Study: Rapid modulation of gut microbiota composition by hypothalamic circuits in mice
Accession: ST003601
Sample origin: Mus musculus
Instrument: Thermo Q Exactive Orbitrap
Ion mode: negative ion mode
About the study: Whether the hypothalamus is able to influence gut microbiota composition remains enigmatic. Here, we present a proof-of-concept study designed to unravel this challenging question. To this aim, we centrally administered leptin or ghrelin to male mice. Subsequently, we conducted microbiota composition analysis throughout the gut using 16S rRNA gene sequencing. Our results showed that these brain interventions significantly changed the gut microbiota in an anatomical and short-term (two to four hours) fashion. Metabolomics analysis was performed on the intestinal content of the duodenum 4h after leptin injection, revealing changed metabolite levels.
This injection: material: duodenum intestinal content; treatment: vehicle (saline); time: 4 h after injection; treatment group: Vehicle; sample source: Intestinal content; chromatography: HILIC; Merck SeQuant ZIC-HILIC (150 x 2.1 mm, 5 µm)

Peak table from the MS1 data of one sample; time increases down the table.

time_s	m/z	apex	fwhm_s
156	538.3196	5.1e5	20
156	130.9312	4.8e5	16
156	415.1974	4.5e5	13
156	364.9974	4.1e5	10
156	83.0255	4.1e5	30
156	401.2042	4.0e5	13
156	545.2776	4.0e5	13
156	169.0516	3.8e5	36
156	723.4984	3.0e5	10
156	84.0096	3.0e5	13
156	202.0729	2.7e5	13
156	102.0207	2.7e5	13
156	254.0152	2.7e5	33
156	249.0616	2.7e5	13
156	103.0047	2.6e5	13
156	501.2875	2.3e5	13
156	82.9466	2.1e5	13
156	245.9842	2.1e5	13
156	767.4915	2.0e5	13
156	492.2424	1.9e5	16
156	113.0257	1.9e5	13
156	513.2522	1.9e5	23
156	221.0306	1.9e5	20
156	96.0099	1.8e5	59
156	128.0189	1.7e5	13
156	177.0236	1.7e5	13
156	143.0361	1.7e5	16
156	247.1187	1.5e5	13
156	431.2288	1.5e5	26
156	237.0804	1.5e5	10
156	139.0048	1.4e5	16
156	136.9925	1.4e5	16
156	160.0084	1.4e5	13
156	124.0165	1.3e5	19
156	91.9912	1.3e5	36
156	118.9053	1.2e5	36
156	237.0255	1.1e5	36
156	114.0209	1.1e5	16
156	116.9084	1.1e5	46
156	284.0266	1.0e5	13
156	189.0776	9.9e4	20
156	496.2253	9.6e4	29
156	175.0985	9.4e4	33
156	249.0550	8.4e4	13
156	100.9345	8.3e4	43
156	233.1032	8.1e4	30
156	157.0516	7.2e4	29
156	259.0222	6.7e4	26
156	386.1644	6.3e4	23
156	187.0985	6.0e4	143
156	69.0094	5.7e4	43
156	125.0004	5.5e4	42
156	452.3016	5.4e4	59
156	106.0058	5.1e4	23
156	205.0722	5.0e4	23
159	168.0676	9.2e5	10
159	392.1385	8.7e5	13
159	181.0186	7.5e5	10
159	223.0497	5.9e5	10
159	499.2724	4.2e5	23
159	250.0680	3.9e5	10
159	190.0188	3.7e5	13
159	510.2895	3.0e5	19
159	364.1798	2.6e5	16
159	144.0677	2.4e5	16
159	725.5131	2.1e5	13
159	144.9929	2.0e5	62
159	144.9245	2.0e5	104
159	163.0412	2.0e5	19
159	203.0569	2.0e5	16
159	155.0361	1.9e5	23
159	161.0830	1.8e5	36
159	124.0715	1.7e5	23
159	223.0650	1.6e5	10
159	647.3452	1.3e5	13
159	137.0369	1.3e5	26
159	72.9933	1.1e5	20
159	325.1840	1.1e5	19
159	158.0468	1.1e5	20
159	84.9436	1.0e5	20
159	316.1515	1.0e5	23
159	528.2635	1.0e5	19
159	745.5035	9.6e4	19
159	140.0365	9.3e4	82
159	126.0209	9.1e4	33
159	171.0309	9.0e4	26
159	127.0161	7.7e4	20
159	311.1686	7.1e4	39
159	552.2982	6.2e4	32
159	140.0114	6.1e4	65
159	156.0062	5.9e4	45
159	100.0049	5.5e4	32
159	217.0657	4.6e4	36
159	178.0272	4.3e4	32
159	178.0520	4.2e4	43
159	120.9025	4.1e4	32
162	84.9517	9.4e5	13
162	246.9918	5.6e5	19
162	193.0511	4.5e5	19
162	188.0572	3.0e5	16
